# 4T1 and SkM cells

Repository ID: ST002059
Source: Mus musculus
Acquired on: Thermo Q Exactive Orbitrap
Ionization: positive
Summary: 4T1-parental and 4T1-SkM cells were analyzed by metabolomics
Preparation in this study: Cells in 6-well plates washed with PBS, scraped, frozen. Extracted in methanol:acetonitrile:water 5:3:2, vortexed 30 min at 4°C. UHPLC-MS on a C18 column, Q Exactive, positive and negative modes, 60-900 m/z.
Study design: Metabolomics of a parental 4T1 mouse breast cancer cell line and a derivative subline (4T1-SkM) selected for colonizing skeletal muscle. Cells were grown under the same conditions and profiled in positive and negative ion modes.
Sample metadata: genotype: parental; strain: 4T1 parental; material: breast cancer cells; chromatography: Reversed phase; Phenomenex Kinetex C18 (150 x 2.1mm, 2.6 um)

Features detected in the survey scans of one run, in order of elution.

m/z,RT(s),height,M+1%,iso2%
273.167,172,5.1e3,-,-
326.887,172,4.8e3,-,-
151.131,172,4.6e3,-,-
377.212,172,4.4e3,-,-
457.276,172,3.8e3,-,-
198.128,172,3.4e3,-,-
378.900,172,3.1e3,-,-
112.519,172,3.0e3,-,-
556.442,172,2.9e3,-,-
333.204,172,2.7e3,-,-
277.105,172,2.6e3,-,-
144.081,172,2.3e3,-,-
305.172,172,1.9e3,-,-
305.157,172,1.9e3,-,-
226.180,173,1.5e4,13,-
491.299,173,1.0e4,31,-
360.244,173,8.1e3,-,-
209.154,173,4.8e3,-,-
354.336,173,4.5e3,-,-
394.874,173,3.7e3,-,-
172.115,173,3.3e3,-,-
91.505,173,3.2e3,-,-
247.166,173,2.5e3,-,-
198.185,173,2.3e3,-,-
194.139,173,2.1e3,-,-
173.133,173,2.1e3,-,-
191.143,173,1.8e3,-,-
336.326,173,1.8e3,-,-
289.162,173,1.6e3,-,-
129.139,173,1.4e3,-,-
114.066,173,2.6e4,5,-
366.373,173,2.1e4,25,-
393.206,173,1.5e4,-,-
74.071,173,9.2e3,-,-
150.113,173,5.8e3,-,-
113.107,173,3.5e3,-,-
119.090,173,2.8e3,-,-
152.022,173,2.8e3,-,-
85.076,173,2.6e3,-,-
303.178,173,2.3e3,-,-
